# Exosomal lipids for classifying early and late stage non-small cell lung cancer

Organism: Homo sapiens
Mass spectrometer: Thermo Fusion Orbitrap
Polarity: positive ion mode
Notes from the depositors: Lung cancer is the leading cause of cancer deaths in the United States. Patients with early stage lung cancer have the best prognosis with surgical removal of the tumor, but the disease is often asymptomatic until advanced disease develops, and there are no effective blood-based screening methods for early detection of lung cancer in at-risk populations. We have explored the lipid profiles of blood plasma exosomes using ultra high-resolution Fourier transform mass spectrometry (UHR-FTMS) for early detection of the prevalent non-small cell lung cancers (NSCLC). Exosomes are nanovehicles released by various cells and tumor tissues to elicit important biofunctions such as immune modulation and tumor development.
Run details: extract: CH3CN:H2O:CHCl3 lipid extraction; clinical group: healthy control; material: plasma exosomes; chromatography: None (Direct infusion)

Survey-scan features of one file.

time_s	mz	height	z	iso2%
238	390.249	1.4e5	-	-
238	883.772	1.4e5	-	-
243	566.889	1.8e5	-	-
243	284.258	1.2e5	-	-
249	856.745	1.5e5	-	-
249	674.672	1.4e5	-	-
259	735.573	1.7e5	-	-
259	832.583	1.6e5	-	-
265	399.251	9.5e5	-	-
265	458.348	2.0e5	-	-
265	328.357	1.4e5	-	-
270	879.820	7.4e5	-	-
270	565.502	2.2e5	-	-
270	1055.900	2.0e5	-	-
270	357.716	1.8e5	-	-
270	217.159	1.7e5	-	-
270	599.397	1.7e5	-	-
270	580.494	1.6e5	-	-
270	573.440	1.6e5	-	-
270	491.409	1.5e5	-	-
270	389.254	1.5e5	-	-
270	361.241	1.4e5	-	-
276	344.228	2.1e6	-	-
276	822.754	1.1e6	-	-
276	808.585	1.0e6	-	-
276	583.470	4.6e5	-	-
276	606.546	3.0e5	-	-
276	282.279	2.9e5	-	-
276	291.195	2.2e5	-	-
276	570.458	2.1e5	-	-
276	1057.916	2.1e5	1	-
276	284.295	1.9e5	-	-
276	505.425	1.9e5	-	-
276	688.603	1.8e5	-	-
276	679.482	1.6e5	-	-
276	610.328	1.6e5	-	-
276	786.656	1.6e5	-	-
276	889.805	1.4e5	-	-
276	514.322	1.2e5	-	-
281	902.829	1.9e5	-	-
281	526.361	1.8e5	-	-
281	702.413	1.7e5	-	-
281	733.557	1.6e5	-	-
281	318.218	1.5e5	-	-
281	634.876	1.3e5	-	-
281	281.138	1.2e5	-	-
286	879.820	7.4e5	-	-
286	389.257	6.6e5	-	-
286	236.173	1.5e5	-	-
286	1331.070	1.3e5	-	-
292	688.551	2.1e5	-	-
292	629.401	1.7e5	-	-
292	504.389	1.6e5	-	-
297	394.257	2.1e5	-	-
297	464.143	1.7e5	-	-
303	822.754	1.0e6	-	-
303	517.903	2.0e5	-	-
308	879.820	7.9e5	-	-
308	789.619	3.6e5	-	-
308	330.300	1.9e5	-	-
308	814.623	1.6e5	-	-
308	751.562	1.6e5	-	-
308	764.676	1.5e5	-	-
308	883.772	1.4e5	-	-
313	344.228	2.2e6	-	-
313	761.588	1.3e6	-	-
313	256.263	1.9e5	-	-
313	610.329	1.7e5	-	-
313	610.489	1.6e5	-	-
313	933.729	1.3e5	-	-
313	920.770	1.2e5	-	-
319	504.280	1.9e5	-	-
319	769.594	1.7e5	-	-
319	372.101	1.6e5	-	-
319	410.472	1.4e5	-	-
324	389.257	5.8e5	-	-
324	294.206	1.8e5	-	-
324	986.926	1.4e5	-	-
329	822.754	9.9e5	-	-
329	900.814	1.7e5	-	-
329	425.775	1.6e5	-	-
329	434.245	1.4e5	-	-
335	848.770	2.5e6	-	-
335	684.203	1.4e5	-	-
340	389.257	6.6e5	-	-
340	526.361	1.5e5	-	-
340	850.542	1.3e5	-	-
346	674.672	1.6e5	-	-
346	827.710	1.3e5	-	-
351	886.786	1.2e5	-	-
356	881.757	4.8e5	-	-
356	702.413	1.8e5	-	-
367	430.914	2.1e5	-	-
367	573.440	1.3e5	-	-
372	822.754	9.0e5	-	-
372	498.901	2.2e5	-	-
378	566.889	2.4e5	-	-
378	856.745	1.8e5	-	-
378	420.276	1.7e5	-	-
378	558.312	1.3e5	-	-
383	362.799	1.7e5	-	-
383	758.222	1.3e5	-	-
389	389.257	8.9e5	-	-
389	463.801	1.9e5	-	-
389	372.220	1.8e5	-	-
389	448.233	1.6e5	-	-
389	361.241	1.6e5	-	-
394	399.251	1.0e6	-	-
394	644.625	1.9e5	-	-
394	625.299	1.7e5	-	-
394	534.312	1.7e5	-	-
394	531.468	1.7e5	-	-
394	455.249	1.7e5	-	-
394	586.378	1.6e5	-	-
394	488.301	1.5e5	-	-
394	742.574	1.5e5	-	-
399	822.754	1.1e6	-	-
399	735.573	1.7e5	-	-
405	898.786	1.7e6	-	-
405	389.257	8.6e5	-	-
405	221.170	1.9e5	-	-
405	744.554	1.8e5	-	-
405	270.315	1.7e5	-	-
405	230.175	1.5e5	-	-
410	848.770	2.7e6	-	-
410	761.588	1.5e6	-	-
410	318.218	2.0e5	-	-
410	656.458	1.7e5	-	-
410	812.672	1.7e5	-	-
410	723.508	1.6e5	-	-
410	635.456	1.6e5	-	-
415	881.757	5.1e5	-	-
415	223.133	1.7e5	-	-
415	410.472	1.6e5	-	-
421	795.609	2.7e5	-	-
421	355.220	2.1e5	-	-
421	586.438	1.6e5	-	-
421	724.506	1.6e5	-	-
426	695.499	2.0e5	-	-
426	792.590	1.6e5	-	-
432	646.401	1.8e5	-	-
432	505.425	1.7e5	-	-
432	732.610	1.6e5	-	-
432	299.162	1.4e5	-	-
437	256.263	1.6e5	-	-
437	464.143	1.6e5	-	-
442	761.588	1.4e6	-	-
442	399.250	9.3e5	-	-
448	808.585	1.1e6	-	-
448	310.310	1.3e5	-	-
453	810.601	2.9e6	-	-
453	425.775	1.9e5	-	-
453	534.312	1.7e5	-	-
453	573.440	1.7e5	-	-
453	615.385	1.5e5	-	-
453	670.650	1.5e5	-	-
453	790.692	1.4e5	-	-
458	848.770	3.0e6	-	-
458	344.228	3.0e6	-	-
458	389.257	9.0e5	-	-
458	377.233	2.4e5	-	-
458	934.741	2.3e5	-	-
458	647.574	2.0e5	-	-
458	283.190	1.7e5	-	-
458	674.672	1.7e5	-	-
458	865.805	1.6e5	-	-
464	822.754	1.3e6	-	-
464	751.562	2.4e5	-	-
464	948.720	2.1e5	-	-
464	221.170	1.9e5	-	-
464	920.770	1.7e5	-	-
464	372.220	1.7e5	-	-
464	927.821	1.6e5	-	-
469	789.620	3.4e5	-	-
469	814.623	1.5e5	-	-
475	879.820	8.4e5	-	-
475	610.328	1.9e5	-	-
475	504.389	1.7e5	-	-
475	321.315	1.5e5	-	-
485	786.656	1.5e5	-	-
491	602.375	2.1e5	-	-
491	744.511	1.8e5	-	-
501	485.388	1.8e5	-	-
501	610.328	1.6e5	-	-
507	688.551	1.9e5	-	-
512	900.814	1.7e5	-	-
512	928.833	1.5e5	-	-
518	344.228	4.7e6	-	-
518	389.257	1.2e6	-	-
518	879.820	7.4e5	-	-
518	301.205	3.5e5	-	-
518	758.222	1.8e5	-	-
518	318.217	1.8e5	-	-
518	421.259	1.8e5	-	-
518	240.152	1.8e5	-	-
518	584.452	1.5e5	-	-
518	434.285	1.5e5	-	-
518	470.296	1.4e5	-	-
518	606.370	1.4e5	-	-
523	629.401	1.9e5	-	-
